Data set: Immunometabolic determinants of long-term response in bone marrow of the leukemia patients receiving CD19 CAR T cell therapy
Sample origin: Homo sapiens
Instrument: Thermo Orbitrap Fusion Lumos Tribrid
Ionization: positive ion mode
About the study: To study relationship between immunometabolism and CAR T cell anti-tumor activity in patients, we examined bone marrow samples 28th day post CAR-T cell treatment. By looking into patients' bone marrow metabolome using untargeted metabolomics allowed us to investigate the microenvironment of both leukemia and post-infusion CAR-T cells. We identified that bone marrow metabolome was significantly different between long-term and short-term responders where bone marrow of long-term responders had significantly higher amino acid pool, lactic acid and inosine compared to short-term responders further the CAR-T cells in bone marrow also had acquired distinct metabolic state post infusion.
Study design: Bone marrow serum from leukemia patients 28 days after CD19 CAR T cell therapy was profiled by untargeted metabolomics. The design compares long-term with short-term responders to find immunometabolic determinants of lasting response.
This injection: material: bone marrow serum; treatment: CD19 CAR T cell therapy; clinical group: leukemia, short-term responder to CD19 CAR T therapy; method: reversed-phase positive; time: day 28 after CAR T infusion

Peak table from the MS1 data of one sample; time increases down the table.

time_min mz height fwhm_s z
7.22 1073.415 7.8e5 2 -
7.22 649.715 6.6e5 2 2
7.23 271.172 7.6e5 14 -
7.23 386.062 6.6e5 3 -
7.24 190.097 4.2e6 3 -
7.24 156.011 4.1e6 3 -
7.24 160.087 3.5e6 3 -
7.24 108.044 3.3e6 3 -
7.24 147.079 1.7e6 3 -
7.24 299.117 1.4e6 4 -
7.24 174.022 1.1e6 2 -
7.24 188.082 1.1e6 3 -
7.24 133.076 1.0e6 3 -
7.24 187.533 9.3e5 3 -
7.24 148.087 9.2e5 3 -
7.24 146.071 8.5e5 2 -
7.25 292.015 2.0e6 3 -
7.25 587.286 1.8e6 4 1
7.25 361.992 1.6e6 3 -
7.25 178.288 1.3e6 2 -
7.25 370.987 1.1e6 3 -
7.25 234.206 1.1e6 2 -
7.25 144.175 9.9e5 2 -
7.26 274.165 9.0e5 4 -
7.27 366.072 3.4e6 13 1
7.27 524.159 1.8e6 2 -
7.27 518.353 7.5e5 4 -
7.28 591.318 3.4e6 2 1
7.28 113.964 1.8e6 37 -
7.28 570.146 1.5e6 3 -
7.29 926.470 9.9e5 2 -
7.30 926.333 9.8e5 3 -
7.30 992.358 9.6e5 3 -
7.30 868.440 8.4e5 2 -
7.30 868.501 7.9e5 3 -
7.31 301.118 1.0e6 3 -
7.31 926.201 7.9e5 2 -
7.32 312.217 1.6e6 2 -
7.32 393.083 9.5e5 6 -
7.34 127.035 2.4e6 3 -
7.34 225.060 1.9e6 3 -
7.36 310.202 2.8e6 3 -
7.38 406.064 2.4e6 3 -
7.38 613.115 5.3e6 2 -
7.38 368.087 4.7e6 3 -
7.38 185.115 3.9e6 4 -
7.38 404.003 3.0e6 3 -
7.38 412.998 1.8e6 2 -
7.38 188.025 1.6e6 3 -
7.38 197.031 1.6e6 3 -
7.38 1185.503 1.2e6 3 -
7.38 444.317 9.1e5 5 -
7.44 354.072 2.2e6 2 -
7.45 836.074 5.2e6 3 -
7.45 934.494 4.5e6 2 -
7.45 794.121 4.0e6 3 -
7.45 835.863 3.8e6 3 -
7.45 1134.170 3.6e6 3 -
7.45 992.774 3.3e6 2 -
7.45 933.966 2.6e6 2 -
7.45 722.202 2.3e6 3 -
7.45 934.436 2.0e6 3 -
7.45 1134.384 2.0e6 3 -
7.45 488.343 1.2e6 5 -
7.45 1221.410 1.0e6 3 -
7.46 835.916 5.6e6 5 -
7.46 992.525 5.5e6 2 -
7.46 882.412 5.5e6 3 -
7.46 794.321 5.2e6 3 -
7.46 835.968 5.0e6 3 -
7.46 934.376 4.8e6 2 -
7.46 992.587 4.5e6 3 -
7.46 794.271 4.5e6 3 -
7.46 794.371 4.3e6 3 -
7.46 882.245 4.1e6 3 3
7.46 835.810 4.0e6 3 -
7.46 794.221 3.8e6 4 -
7.46 756.496 3.8e6 3 -
7.46 756.402 3.2e6 2 -
7.46 1134.097 3.0e6 2 -
7.46 1058.558 3.0e6 2 -
7.46 992.650 2.9e6 3 -
7.46 756.544 2.8e6 2 -
7.46 1058.890 2.7e6 3 -
7.46 756.640 2.7e6 2 -
7.46 1058.626 2.6e6 3 3
7.46 882.635 2.5e6 2 -
7.46 756.354 2.4e6 3 -
7.46 794.422 2.3e6 3 -
7.46 1058.760 2.3e6 3 -
7.46 836.181 2.3e6 3 -
7.46 794.070 2.2e6 3 -
7.46 836.233 2.1e6 3 -
7.46 836.337 2.0e6 4 -
7.46 882.132 2.0e6 3 3
7.46 756.593 2.0e6 4 -
7.46 1134.312 2.0e6 4 -
7.46 835.705 1.9e6 3 -
7.46 992.900 1.8e6 3 -
7.46 794.472 1.8e6 3 -
